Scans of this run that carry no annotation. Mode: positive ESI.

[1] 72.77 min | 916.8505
TALL [>50%]: 184.0705. SHORT [<15%]: 897.9042	712.8735	642.3508	540.0475	486.5461	415.0872	309.2751	185.0744	149.0172	137.0842	126.0704	124.9796	106.8813	91.9417.

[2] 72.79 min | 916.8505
TALL [>50%]: 900.0198	899.0710	898.1560. MEDIUM [15-50%]: 882.0350	857.9266	856.9833	617.7720. SHORT [<15%]: 888.9286	874.1053	854.0164	832.5396	804.8035	786.5433	769.7709	758.8457	752.3524	715.0555	631.6422	608.6298	501.3761	490.4286	388.4065.

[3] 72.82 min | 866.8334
TALL [>50%]: 849.9095	593.6906. MEDIUM [15-50%]: 849.0211	807.5707	592.6204	579.5850	567.8561	566.5954	565.5622. SHORT [<15%]: 857.8364	847.7830	806.4425	789.6930	754.6472	621.8435	607.6823	594.5496	591.6454	564.6817	551.6779	539.6238	537.5815.

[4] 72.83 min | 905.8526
TALL [>50%]: 905.8439. MEDIUM [15-50%]: 887.7264	846.7142. SHORT [<15%]: 888.7969	869.5487	861.4751	859.6700	845.6344	834.9568	831.6444	827.8079	725.7732	667.5394	666.6203	660.7127	625.6442	623.5793	604.8132	597.5764	571.4973	465.3743	184.0442.

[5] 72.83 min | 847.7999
TALL [>50%]: 184.0704. MEDIUM [15-50%]: 285.2748	257.2436. SHORT [<15%]: 694.6349	591.5623	563.5294	466.1552	360.6720	348.0824	277.1838	229.2133	205.9616	185.0741	146.8616	135.1149	123.1153	111.1155	109.0997	107.0840	103.0743	97.0999	95.0841.

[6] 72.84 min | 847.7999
TALL [>50%]: 591.6515	563.6694. MEDIUM [15-50%]: 831.0752	789.3271	592.5501	537.5576. SHORT [<15%]: 829.6842	812.2295	790.8418	787.8071	786.8909	778.5558	759.4872	717.4818	619.3613	605.6014	595.3171	593.4552	565.6417	535.4944	523.7785	281.3389.

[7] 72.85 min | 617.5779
TALL [>50%]: 97.0999. MEDIUM [15-50%]: 617.5784	111.1153	109.0996	95.0843. SHORT [<15%]: 351.3218	323.2833	293.2772	265.2505	219.2071	191.1764	177.1608	163.1456	151.1465	149.1306	137.1306	135.1148	125.1306	123.1150	121.0994	107.0842	93.0687.

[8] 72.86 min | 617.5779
TALL [>50%]: 307.3038. MEDIUM [15-50%]: 599.8671	599.2051	345.3477	335.3146	317.3546	207.2617. SHORT [<15%]: 598.1633	561.5832	433.5255	377.3815	363.3991	361.3715	349.2959	281.2266	275.2062	273.2153	235.2559	219.2142	205.1660	195.1108	177.1093.

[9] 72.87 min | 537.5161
TALL [>50%]: 282.2747	95.0842. MEDIUM [15-50%]: 537.5200	300.0580	299.3004	299.0568	297.2746	282.0468	281.0471	239.2333	149.0427	123.1151	109.0997	97.0999. SHORT [<15%]: 416.0307	399.2997	345.9709	284.9549	281.2926	257.2424	137.1307	99.1156.

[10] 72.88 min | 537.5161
TALL [>50%]: 281.2746. MEDIUM [15-50%]: 519.4427	297.3071	225.2057	141.1457. SHORT [<15%]: 520.2808	509.5627	495.5055	481.1333	457.8555	452.7222	449.2565	325.2325	309.3321	282.1346	179.1428	167.1612	165.1538	137.1738	123.1201	113.0942	99.0478.

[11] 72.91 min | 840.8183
TALL [>50%]: 474.4441. MEDIUM [15-50%]: 824.7909	823.0632	817.1110	813.3589	809.1987	797.2125	782.6804	754.6755	728.6924	673.7656	664.4255	661.7696	633.9165	390.2618. SHORT [<15%]: 648.5142	643.7394	543.2997	488.4159	461.7695	267.0753	256.2212.

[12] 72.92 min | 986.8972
TALL [>50%]: 687.6185	603.5258. MEDIUM [15-50%]: 265.2490	95.0844. SHORT [<15%]: 715.6498	713.6348	685.5991	659.5876	631.5564	605.5404	577.5102	349.3418	339.2848	247.2386	149.1304	137.1307	135.1149	123.1152	121.0995	111.1154	109.0998	97.1000.

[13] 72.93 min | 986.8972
TALL [>50%]: 687.6638. MEDIUM [15-50%]: 969.9110	659.6270	603.6440. SHORT [<15%]: 970.7957	715.7432	713.7638	688.3417	685.7294	631.6859	605.6095	604.6848	577.5727	575.6284.

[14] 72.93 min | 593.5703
TALL [>50%]: 593.5745	310.3058	111.1153	97.0999	95.0843. MEDIUM [15-50%]: 432.9483	398.9866	327.3309	309.3218	135.1149	121.0998	109.0998	98.1032. SHORT [<15%]: 324.2946	314.8944	266.9909	266.2498	151.1456	123.1150	122.1017	112.1183	96.0875.

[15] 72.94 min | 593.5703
TALL [>50%]: 310.3569	309.3040. MEDIUM [15-50%]: 575.5231	574.5026	565.5334	535.1492	533.1367	323.3849	321.3462	311.3508	307.3547	292.2770	289.3153	255.2466	253.2697	177.1951	169.1166	165.1700	155.1992. SHORT [<15%]: 585.0932	281.2966	183.1667.

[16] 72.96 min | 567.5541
TALL [>50%]: 549.4266	429.3181	311.2679	310.2832. MEDIUM [15-50%]: 559.0101	558.2505	525.3831	507.1374	309.1316	293.2763	292.3554	283.2995	282.3202	281.2336	254.3206	253.3065	184.1535	183.2324	142.1344	141.1371. SHORT [<15%]: 198.2155	171.1771.

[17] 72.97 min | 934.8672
TALL [>50%]: 662.6063. MEDIUM [15-50%]: 661.6022	636.5911	635.5867	634.5746	633.5707	606.5434	578.5139	552.4977	551.4955	123.1152	109.0997	97.0998	95.0843. SHORT [<15%]: 690.6358	608.5583	605.5427	580.5277	577.5116	239.2329	184.0705	111.1153.

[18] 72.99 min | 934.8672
TALL [>50%]: 662.6761. MEDIUM [15-50%]: 918.9150	661.6447	636.7033	635.7018	634.6412	633.6396	606.6226	605.6525	580.6042	578.6130	577.5311	552.5539	551.5870. SHORT [<15%]: 690.7371	689.8508	664.7616	663.8462	608.5746	607.6014	579.6235	550.5891.

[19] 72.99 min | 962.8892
TALL [>50%]: 689.6254	688.6215	663.6104	662.6067	579.5168	578.5141. MEDIUM [15-50%]: 661.6002	660.5910	577.5099	265.2489	123.1152	121.0996	111.1153	109.0997	97.0999	95.0843. SHORT [<15%]: 687.6191	607.5482	349.3421	311.2900	266.2518	135.1154.

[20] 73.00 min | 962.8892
TALL [>50%]: 945.9415	689.7079	663.6788	662.7155	579.5906	578.5883. MEDIUM [15-50%]: 688.7017	661.7128	660.7948	605.6292	577.5804. SHORT [<15%]: 944.8584	691.7845	690.6564	687.7103	635.6339	634.7369	633.6565	607.6211	606.6442	604.5953	550.5538.

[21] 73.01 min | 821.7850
TALL [>50%]: 812.4784	804.6650	793.0157	791.7969	761.9908	603.4880. MEDIUM [15-50%]: 811.3225	803.1622	796.0697	791.1799	789.9828	789.0895	785.5011	783.8236	764.8801	713.8816	703.8169	702.9637	659.3958	524.5112	325.3385	183.9820.

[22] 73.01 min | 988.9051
TALL [>50%]: 689.6254	688.6205. MEDIUM [15-50%]: 687.6149	605.5322	604.5291	603.5239	266.2523	265.2487	121.0994	109.0998	97.0999	95.0843. SHORT [<15%]: 717.6537	715.6405	661.5922	577.5062	390.0292	349.3412	149.1305	135.1149	123.1152	111.1152.

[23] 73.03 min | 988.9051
TALL [>50%]: 971.9371	689.6912	688.6982	604.5936. MEDIUM [15-50%]: 687.7332	605.6030	603.5914. SHORT [<15%]: 970.9739	953.9224	717.7311	715.6979	714.6622	686.8656	661.7699	660.6719	633.7173	632.5835	606.6417	579.6873	578.7079	577.6027	576.5208.

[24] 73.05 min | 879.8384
TALL [>50%]: 821.8336	184.0024. MEDIUM [15-50%]: 863.0511	862.3557	821.1953. SHORT [<15%]: 864.0767	852.9938	846.0531	844.9871	838.9119	837.8591	836.0457	777.3829	768.8038	750.6836	697.9996	680.7048	677.8416	631.8802	629.2915	607.7339	600.5695.

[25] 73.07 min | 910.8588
TALL [>50%]: 609.5627	608.5593	184.0704. MEDIUM [15-50%]: 637.5945	636.5900	607.5569	95.0842. SHORT [<15%]: 665.6230	664.6265	581.5387	580.5286	525.4715	524.4654	268.2676	267.2640	185.0739	137.1304	123.1151	111.1153	109.0997	97.0999	96.0876.

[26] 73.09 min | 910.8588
TALL [>50%]: 609.5818	608.6351. MEDIUM [15-50%]: 637.6394	607.6274. SHORT [<15%]: 893.7025	892.7544	852.6985	851.7273	798.8773	665.7657	664.7346	651.7010	650.7574	636.6387	635.7035	610.4221	581.6589	580.6407	552.6567	525.5066	524.5884	523.6143.

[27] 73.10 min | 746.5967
TALL [>50%]: 183.9664. MEDIUM [15-50%]: 727.8171. SHORT [<15%]: 729.7561	728.8501	716.5397	714.5405	709.7783	702.9502	688.6501	687.5385	686.5188	685.6141	669.8862	660.4583	643.6838	632.7582	603.7741	587.5367	580.5731	547.3640	478.4092	184.9615.

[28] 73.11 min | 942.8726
TALL [>50%]: 184.0703. MEDIUM [15-50%]: 266.9843. SHORT [<15%]: 737.5629	648.9891	525.1521	320.3905	244.2517	165.1076	160.0517	123.1156	99.1191	97.1004	95.0845.

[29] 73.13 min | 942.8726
TALL [>50%]: 925.9746	924.8572. MEDIUM [15-50%]: 882.6794. SHORT [<15%]: 927.1823	916.3440	914.1342	912.1294	881.1168	875.6694	840.7229	713.7828	686.6768	685.8225	669.6522	661.6771	659.7748	658.0399	589.7067	575.5288	574.4437	565.6985	424.0071.

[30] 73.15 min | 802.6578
TALL [>50%]: 183.9778. SHORT [<15%]: 785.7891	784.6821	770.4155	767.0153	766.3044	760.3743	759.5155	744.8274	743.7714	742.8773	714.7584	661.6860	654.4840	588.6501	577.5312	546.4691	510.4314	492.2988	476.5054.

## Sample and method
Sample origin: Homo sapiens
MS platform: LTQ Orbitrap Velos
Preparation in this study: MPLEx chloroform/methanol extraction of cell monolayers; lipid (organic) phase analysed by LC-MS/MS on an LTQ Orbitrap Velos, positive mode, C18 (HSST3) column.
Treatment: mock infection
Time: 0 h
Extract: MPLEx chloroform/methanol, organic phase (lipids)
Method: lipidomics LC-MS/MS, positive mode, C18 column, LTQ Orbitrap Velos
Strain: Calu-3
Material: cultured lung cells, lipid extract
Study: Human Calu-3 cell lipidome response to H1N1
